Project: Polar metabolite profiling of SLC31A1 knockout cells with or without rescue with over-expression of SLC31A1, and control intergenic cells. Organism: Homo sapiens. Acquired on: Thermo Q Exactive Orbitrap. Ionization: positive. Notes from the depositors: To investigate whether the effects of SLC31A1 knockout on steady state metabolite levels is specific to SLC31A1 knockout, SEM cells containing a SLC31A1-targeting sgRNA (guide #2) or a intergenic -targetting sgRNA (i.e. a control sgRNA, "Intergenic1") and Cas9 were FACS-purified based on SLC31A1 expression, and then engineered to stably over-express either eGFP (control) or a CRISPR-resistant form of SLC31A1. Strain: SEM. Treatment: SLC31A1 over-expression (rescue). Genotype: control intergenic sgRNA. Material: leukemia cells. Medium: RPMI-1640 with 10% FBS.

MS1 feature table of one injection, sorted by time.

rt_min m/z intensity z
6.77 157.072 3.5e5 -
6.77 221.103 3.4e5 -
6.77 841.137 3.4e5 -
6.77 207.088 3.3e5 -
6.77 199.108 3.1e5 -
6.79 202.217 8.3e5 -
6.79 171.105 3.9e5 -
6.82 213.123 2.3e6 -
6.82 401.196 1.4e6 -
6.82 161.092 1.3e6 -
6.82 203.103 8.5e5 -
6.82 227.086 6.0e5 -
6.82 212.014 6.0e5 -
6.82 440.944 5.2e5 -
6.82 152.057 4.6e5 -
6.82 144.138 3.2e5 -
6.85 74.096 3.4e6 -
6.85 155.974 5.2e5 -
6.85 199.001 4.3e5 -
6.85 154.990 3.1e5 -
6.87 203.139 3.5e6 1
6.87 231.134 1.4e6 -
6.87 382.201 1.4e6 -
6.87 160.097 1.0e6 -
6.87 146.980 9.0e5 -
6.87 148.097 8.1e5 -
6.87 172.110 6.1e5 -
6.87 215.139 6.1e5 -
6.87 198.088 5.9e5 -
6.87 173.165 5.7e5 -
6.87 181.029 4.9e5 -
6.87 352.321 4.0e5 -
6.87 152.047 3.8e5 -
6.87 116.107 3.4e5 -
6.87 260.197 3.3e5 -
6.87 550.460 3.1e5 -
6.90 165.051 1.7e6 -
6.90 219.098 1.3e6 -
6.90 236.073 7.5e5 -
6.90 204.044 6.5e5 -
6.90 257.153 6.3e5 -
6.90 212.115 5.7e5 -
6.90 146.165 4.2e5 -
6.90 415.132 3.4e5 -
6.93 436.143 3.3e6 1
6.93 197.001 2.0e6 -
6.93 104.067 5.1e5 -
6.93 251.055 3.7e5 -
6.95 252.049 3.2e5 -
6.98 171.076 3.0e6 -
6.98 109.040 2.9e6 -
6.98 130.050 2.3e6 -
6.98 600.076 1.8e6 1
6.98 189.087 1.8e6 -
6.98 199.071 1.2e6 -
6.98 205.119 7.8e5 -
6.98 168.011 7.0e5 -
6.98 201.087 6.8e5 -
6.98 144.049 6.6e5 -
6.98 336.024 5.5e5 -
6.98 144.066 4.0e5 -
7.01 139.050 3.5e6 -
7.01 113.035 2.2e6 -
7.01 196.043 1.9e6 -
7.01 187.071 1.6e6 -
7.01 191.103 1.4e6 -
7.01 451.075 1.1e6 -
7.01 524.217 1.0e6 -
7.01 205.082 6.5e5 -
7.01 279.091 5.8e5 -
7.01 215.066 5.7e5 -
7.01 314.160 5.5e5 -
7.01 85.040 5.5e5 -
7.01 154.050 5.3e5 -
7.01 185.056 5.3e5 -
7.01 228.098 5.1e5 -
7.01 365.998 4.5e5 -
7.01 410.969 4.5e5 -
7.01 153.066 4.3e5 -
7.01 162.076 4.2e5 -
7.01 138.055 3.6e5 -
7.01 231.098 3.5e5 -
7.03 254.096 3.1e6 1
7.03 211.054 2.2e6 -
7.03 116.082 1.2e6 -
7.03 143.118 6.8e5 -
7.03 99.079 6.7e5 -
7.03 172.108 6.1e5 -
7.06 129.102 3.6e6 -
7.06 128.082 3.1e6 -
7.06 73.076 3.0e6 -
7.06 114.103 2.9e6 -
7.06 99.092 2.3e6 -
7.06 144.113 2.2e6 -
7.06 270.091 2.1e6 -
7.06 187.108 2.1e6 -
7.06 89.071 1.9e6 -
7.06 156.113 1.8e6 -
7.06 130.134 1.8e6 -
7.06 139.123 1.7e6 -
